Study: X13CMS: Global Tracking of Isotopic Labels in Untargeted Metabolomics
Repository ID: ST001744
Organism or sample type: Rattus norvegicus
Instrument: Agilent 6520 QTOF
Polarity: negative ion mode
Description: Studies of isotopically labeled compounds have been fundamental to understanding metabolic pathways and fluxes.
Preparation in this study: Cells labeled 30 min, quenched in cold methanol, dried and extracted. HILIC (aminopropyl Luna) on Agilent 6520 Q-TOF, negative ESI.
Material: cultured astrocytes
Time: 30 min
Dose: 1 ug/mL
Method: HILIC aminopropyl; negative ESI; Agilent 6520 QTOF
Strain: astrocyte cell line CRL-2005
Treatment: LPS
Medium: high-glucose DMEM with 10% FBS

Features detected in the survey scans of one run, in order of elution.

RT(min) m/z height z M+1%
15.60 1487.973 2.8e3 1 93
15.60 1378.988 2.7e3 - -
15.60 1127.028 2.6e3 - -
15.62 1346.994 5.3e3 - -
15.62 1254.475 3.6e3 - -
15.62 1022.029 2.8e3 - -
15.62 1454.015 2.6e3 - -
15.62 1055.517 2.6e3 - -
15.63 1085.022 4.5e3 - -
15.63 1335.983 4.1e3 - -
15.63 337.233 3.8e3 - -
15.63 1044.527 3.1e3 - -
15.63 1476.987 2.8e3 - -
15.63 1265.648 2.6e3 - -
15.63 1220.005 2.3e3 - -
15.65 1072.515 7.0e3 - -
15.65 1141.993 6.2e3 - -
15.65 991.521 4.9e3 2 68
15.65 891.012 4.4e3 - -
15.65 1277.520 3.9e3 - -
15.65 1440.998 3.7e3 - -
15.65 636.037 3.0e3 - -
15.66 1248.531 3.8e3 - -
15.66 116.066 3.3e3 - -
15.66 1033.028 2.9e3 - -
15.66 1484.998 2.7e3 - -
15.66 1421.988 2.5e3 - -
15.68 799.036 7.8e3 - -
15.68 1074.023 3.2e3 - -
15.68 1523.998 2.9e3 - -
15.68 1272.994 2.7e3 - -
15.68 1021.506 2.7e3 - -
15.68 1336.450 2.6e3 - -
15.68 1211.007 2.5e3 - -
15.68 245.095 2.5e3 - -
15.70 1061.503 4.9e3 1 56
15.70 827.521 3.6e3 - -
15.70 1260.005 3.0e3 - -
15.70 1309.007 2.9e3 - -
15.71 1212.978 4.7e3 - -
15.71 1143.506 4.0e3 - -
15.71 171.033 3.1e3 - -
15.71 882.031 2.6e3 - -
15.71 1400.514 2.5e3 - -
15.73 950.521 5.1e3 2 57
15.73 1184.999 4.9e3 1 53
15.73 1237.008 4.8e3 1 64
15.73 1359.999 3.9e3 - -
15.73 1336.987 3.0e3 - -
15.73 1103.507 2.6e3 - -
15.73 1446.975 2.5e3 - -
15.73 1416.984 2.5e3 - -
15.74 910.031 3.1e3 - -
15.74 1296.991 2.5e3 - -
15.74 973.516 2.5e3 - -
15.74 1294.462 2.4e3 - -
15.76 225.023 5.5e3 - -
15.76 1032.521 5.0e3 - -
15.76 1096.016 3.7e3 - -
15.76 1377.983 3.0e3 - -
15.76 1464.993 3.0e3 - -
15.76 1227.009 2.8e3 - -
15.76 1593.995 2.5e3 - -
15.76 1402.000 2.5e3 - -
15.77 1113.516 6.0e3 - -
15.77 1155.526 3.8e3 - -
15.77 1441.999 3.3e3 - -
15.77 1274.005 2.6e3 - -
15.77 1539.993 2.5e3 1 99
15.77 932.514 2.4e3 - -
15.77 1283.976 2.3e3 - -
15.79 938.502 4.8e3 - -
15.79 1265.492 3.5e3 1 100
15.79 1172.986 3.2e3 - -
15.79 1237.524 3.0e3 - -
15.79 1074.517 2.7e3 - -
15.79 921.523 2.7e3 - -
15.79 1409.997 2.5e3 - -
15.79 1460.988 2.4e3 - -
15.80 1031.515 7.3e3 - -
15.80 797.517 5.0e3 - -
15.80 1306.987 4.4e3 - -
15.80 962.523 3.2e3 - -
15.80 1197.020 2.6e3 - -
15.80 1421.990 2.4e3 - -
15.82 1142.993 5.5e3 - -
15.82 896.492 4.7e3 - -
15.82 1476.983 2.8e3 - -
15.82 1239.003 2.7e3 - -
15.82 1313.989 2.4e3 - -
15.84 938.992 8.3e3 - -
15.84 1523.991 2.6e3 - -
15.84 1378.997 2.5e3 - -
15.85 1019.496 5.2e3 1 98
15.85 1088.977 4.3e3 - -
15.85 1184.503 4.1e3 - -
15.85 1254.987 3.4e3 - -
15.85 1085.526 2.6e3 - -
15.85 1495.004 2.5e3 - -
15.87 1114.521 4.4e3 - -
15.87 1170.978 4.0e3 - -
15.87 1320.006 3.1e3 - -
15.87 980.508 2.7e3 - -
15.87 1253.485 2.7e3 - -
15.87 1454.010 2.6e3 - -
15.88 1020.993 6.7e3 - -
15.88 868.520 4.4e3 - -
15.88 1295.984 3.8e3 - -
15.88 1376.977 3.5e3 - -
15.88 1062.001 3.4e3 - -
15.88 1457.990 2.9e3 1 104
15.88 1115.023 2.9e3 - -
15.88 1327.996 2.8e3 - -
15.88 1336.467 2.6e3 - -
15.88 1448.983 2.6e3 1 98
15.88 1255.478 2.4e3 - -
15.90 1073.523 4.7e3 - -
15.90 1512.997 2.8e3 - -
15.90 1402.007 2.5e3 - -
15.90 1075.518 2.4e3 - -
15.90 1500.981 2.3e3 - -
15.91 896.988 6.7e3 - -
15.91 909.521 4.9e3 - -
15.91 1469.987 3.1e3 - -
15.91 1289.545 3.0e3 - -
15.91 939.508 2.4e3 - -
15.93 1347.993 4.9e3 1 70
15.93 979.503 4.6e3 2 83
15.93 1172.482 3.4e3 - -
15.93 1213.487 3.4e3 - -
15.93 1144.001 3.3e3 - -
15.93 1306.495 3.0e3 1 98
15.93 1130.480 3.0e3 - -
15.93 1272.990 2.8e3 1 88
15.93 1459.989 2.8e3 - -
15.93 1402.993 2.7e3 - -
15.93 992.517 2.6e3 - -
15.93 1199.017 2.6e3 - -
15.93 1283.986 2.5e3 - -
15.93 1050.498 2.4e3 - -
15.95 1060.991 6.9e3 - -
15.95 422.942 3.0e3 - -
15.95 1212.476 2.6e3 - -
15.95 1231.992 2.6e3 - -
15.95 1007.485 2.4e3 - -
15.95 281.247 2.3e3 - -
15.96 1211.985 4.7e3 - -
15.96 504.971 3.7e3 - -
15.96 1196.521 3.5e3 - -
15.96 1022.028 3.3e3 - -
15.96 1430.996 2.9e3 - -
15.96 417.048 2.6e3 - -
15.96 869.031 2.5e3 - -
15.96 1423.991 2.4e3 - -
15.98 855.993 1.0e4 - -
15.98 1213.987 3.8e3 - -
15.98 1278.538 2.8e3 - -
15.98 1294.464 2.7e3 - -
15.98 554.034 2.7e3 - -
15.98 36.967 2.7e3 - -
15.98 1421.989 2.6e3 - -
15.98 732.984 2.5e3 - -
15.99 1266.502 3.4e3 2 127
15.99 1090.981 3.2e3 - -
15.99 1118.964 2.7e3 - -
15.99 1330.537 2.6e3 - -
15.99 1446.974 2.5e3 - -
16.01 1129.984 4.7e3 - -
16.01 340.937 3.1e3 - -
16.02 1090.985 3.1e3 2 79
16.02 1199.988 3.0e3 - -
16.02 622.070 2.8e3 - -
16.02 1246.003 2.7e3 - -
16.02 1311.978 2.4e3 - -
16.02 1256.995 2.3e3 - -
16.04 797.522 4.2e3 - -
16.04 1225.506 3.8e3 - -
16.04 1405.971 3.1e3 - -
16.04 1104.020 3.0e3 - -
16.04 1289.530 2.9e3 - -
16.04 1239.003 2.8e3 - -
16.04 1366.984 2.8e3 - -
16.05 1252.978 4.1e3 - -
16.05 1281.981 3.3e3 - -
16.05 744.503 2.5e3 - -
16.07 1293.984 4.6e3 - -
16.07 1268.004 2.6e3 - -
16.07 1202.984 2.5e3 - -
16.09 1033.025 2.7e3 - -
16.09 803.989 2.5e3 - -
16.10 1363.980 3.2e3 1 90
16.10 1045.522 2.4e3 - -
16.12 895.988 8.8e3 - -
16.12 855.489 4.6e3 - -
16.12 1295.479 3.4e3 - -
16.12 1293.000 2.6e3 - -
16.12 1296.990 2.6e3 - -
16.12 1240.010 2.4e3 - -
16.13 1429.989 3.8e3 - -
16.13 1445.980 2.8e3 - -
16.13 1007.478 2.8e3 - -
16.15 1090.484 3.6e3 1 66
16.15 1323.960 3.5e3 - -
16.15 814.488 3.3e3 - -
16.15 1339.985 3.0e3 - -
16.16 978.990 7.2e3 - -
16.16 504.967 3.6e3 - -
16.16 1285.990 2.7e3 - -
16.16 732.984 2.5e3 - -
16.16 1278.995 2.5e3 1 107
16.16 1503.984 2.5e3 - -
16.18 967.989 3.1e3 - -
16.18 1044.515 2.7e3 - -
16.18 1237.516 2.7e3 - -
16.20 1348.487 2.7e3 - -
16.20 1378.987 2.4e3 - -
16.21 1394.980 3.0e3 - -
16.23 1062.503 2.9e3 - -
16.23 192.066 2.5e3 - -
16.24 1130.976 4.5e3 - -
16.24 212.059 4.2e3 - -
16.24 1045.014 2.6e3 - -
16.26 773.487 2.9e3 - -
16.26 1351.979 2.6e3 - -
16.26 1551.985 2.5e3 - -
16.27 263.067 3.7e3 - -
16.29 495.170 3.5e3 - -
16.29 1284.980 3.0e3 - -
16.29 281.247 2.7e3 - -
16.29 1214.994 2.6e3 - -
16.30 504.968 3.9e3 - -
16.30 964.028 3.0e3 - -
16.30 1488.974 2.6e3 - -
16.32 1131.485 3.3e3 2 107
16.34 813.986 6.8e3 - -
16.34 1007.972 4.7e3 - -
16.34 263.065 4.0e3 - -
16.34 797.515 3.8e3 - -
16.34 622.068 2.4e3 - -
16.34 898.502 2.4e3 - -
16.34 1149.999 2.3e3 - -
16.35 963.522 2.9e3 - -
16.35 540.067 2.5e3 - -
16.37 504.961 4.0e3 - -
16.37 1021.505 3.1e3 1 85
16.37 1231.991 2.5e3 - -
16.37 1272.991 2.4e3 - -
16.38 1004.518 2.9e3 - -
16.38 992.511 2.7e3 - -
16.38 1023.997 2.6e3 - -
16.38 1034.511 2.5e3 - -
16.38 365.981 2.4e3 - -
16.38 1074.513 2.4e3 - -
16.40 130.052 4.9e3 - -
16.40 1035.983 2.5e3 - -
16.40 1199.990 2.5e3 - -
16.40 1237.999 2.4e3 - -
16.40 1407.984 2.3e3 - -
16.41 745.044 5.9e3 - -
16.41 1322.967 3.4e3 - -
16.41 1295.486 3.1e3 - -
16.41 857.500 2.3e3 - -
16.43 1045.525 2.7e3 2 100
16.43 972.997 2.6e3 - -
16.43 1400.993 2.6e3 - -
16.43 749.949 2.4e3 - -
16.45 663.054 5.6e3 - -
16.45 1300.977 2.9e3 - -
16.45 1433.976 2.7e3 - -
16.45 1446.968 2.6e3 - -
16.45 732.987 2.5e3 - -
16.46 145.998 3.8e3 - -
16.46 966.479 2.7e3 - -
16.46 591.042 2.4e3 - -
16.46 1382.984 2.4e3 - -
16.46 1132.491 2.3e3 - -
16.48 192.066 2.7e3 - -
16.48 1117.977 2.5e3 - -
16.48 1214.991 2.5e3 - -
16.48 1418.983 2.4e3 - -
16.49 638.012 4.7e3 - -
16.49 1255.985 2.6e3 - -
16.49 1033.510 2.6e3 - -
16.51 786.017 3.2e3 - -
16.51 1393.962 2.5e3 - -
16.51 1023.011 2.4e3 - -
16.51 1486.976 2.3e3 - -
16.52 556.011 3.6e3 - -
16.52 1404.971 3.0e3 - -
16.52 1279.986 2.8e3 - -
16.52 1416.978 2.8e3 - -
16.52 1270.967 2.7e3 - -
16.52 1089.482 2.6e3 - -
16.52 116.071 2.6e3 - -
16.52 1239.004 2.3e3 - -
16.54 252.045 8.0e3 - -
16.54 91.050 3.5e3 - -
16.54 474.008 3.3e3 - -
16.54 1103.503 2.7e3 1 92
16.54 922.521 2.5e3 - -
16.54 1229.966 2.5e3 - -
16.54 993.510 2.5e3 - -
16.54 1256.987 2.5e3 - -
16.54 1421.976 2.5e3 - -
16.55 965.981 5.2e3 - -
16.55 173.053 3.7e3 - -
16.55 1268.993 2.7e3 1 107
16.55 942.000 2.6e3 - -
16.55 781.024 2.4e3 - -
16.55 665.067 2.4e3 - -
16.57 413.168 7.3e3 - -
16.57 388.132 5.4e3 - -
16.57 1405.944 3.0e3 - -
16.57 1271.970 2.8e3 - -
16.57 1187.983 2.5e3 - -
16.57 1476.975 2.5e3 - -
16.57 1245.989 2.5e3 - -
16.57 1226.503 2.4e3 - -
16.57 857.505 2.4e3 - -
16.59 720.007 4.7e3 - -
16.59 417.045 4.6e3 - -
16.59 940.047 3.9e3 - -
16.59 1049.484 3.5e3 - -
16.59 392.006 3.0e3 - -
16.59 747.066 2.6e3 - -
16.59 1236.506 2.5e3 - -
16.59 1214.492 2.5e3 1 88
16.59 1242.465 2.5e3 - -
16.59 1339.974 2.5e3 - -
16.60 1259.986 2.6e3 - -
16.60 1407.973 2.6e3 - -
16.60 1500.972 2.5e3 - -
16.60 1430.987 2.3e3 - -
16.62 581.046 4.9e3 - -
16.62 801.991 4.4e3 - -
16.62 967.487 3.4e3 - -
16.62 1003.016 3.1e3 - -
16.62 722.005 2.8e3 - -
16.62 890.998 2.8e3 - -
16.62 1411.997 2.4e3 - -
16.63 1008.982 3.4e3 - -
16.63 1366.975 2.6e3 - -
16.63 1441.983 2.4e3 - -
16.63 703.000 2.4e3 - -
16.65 939.503 3.1e3 - -
16.65 1352.954 2.7e3 1 92
16.65 860.003 2.6e3 - -
16.65 925.479 2.5e3 - -
16.66 591.052 2.7e3 - -
16.66 1289.991 2.6e3 - -
16.66 1214.989 2.5e3 - -
16.66 1186.002 2.5e3 - -
16.66 1445.964 2.4e3 - -
16.68 388.135 5.5e3 - -
16.68 105.037 3.1e3 - -
16.68 1225.509 2.8e3 - -
16.68 1296.987 2.7e3 - -
16.68 1007.479 2.6e3 - -
16.68 1105.989 2.6e3 - -
16.70 1213.487 3.1e3 - -
16.70 192.066 2.8e3 - -
16.70 1325.971 2.8e3 - -
16.70 940.498 2.5e3 - -
16.70 1457.972 2.4e3 - -
16.70 730.035 2.3e3 - -
16.70 898.503 2.3e3 - -
16.71 890.981 2.8e3 - -
16.71 1089.481 2.4e3 - -
16.73 1469.977 2.7e3 - -
16.73 859.039 2.6e3 - -
16.73 1202.978 2.6e3 - -
16.74 1243.467 2.3e3 - -
16.76 1324.968 3.2e3 - -
16.76 927.488 2.7e3 - -
16.76 968.490 2.7e3 - -
16.76 1378.967 2.6e3 - -
16.76 972.984 2.5e3 - -
16.76 860.012 2.3e3 - -
16.77 856.500 4.6e3 - -
16.77 980.506 2.8e3 - -
16.77 1499.965 2.7e3 - -
16.77 1488.963 2.4e3 - -
16.77 1280.989 2.4e3 - -
16.79 897.501 4.4e3 - -
16.79 531.057 3.9e3 - -
16.79 815.994 2.6e3 - -
16.79 367.053 2.6e3 - -
16.80 836.080 8.0e3 - -
16.80 979.985 3.4e3 - -
16.80 1307.985 2.7e3 - -
16.80 918.054 2.7e3 - -
16.80 1037.469 2.7e3 - -
16.80 1342.956 2.4e3 - -
16.80 966.475 2.4e3 - -
16.82 881.021 3.6e3 - -
16.82 1023.013 2.6e3 - -
16.84 940.037 4.2e3 - -
16.84 1078.462 2.7e3 - -
16.84 773.486 2.6e3 - -
16.84 808.969 2.5e3 - -
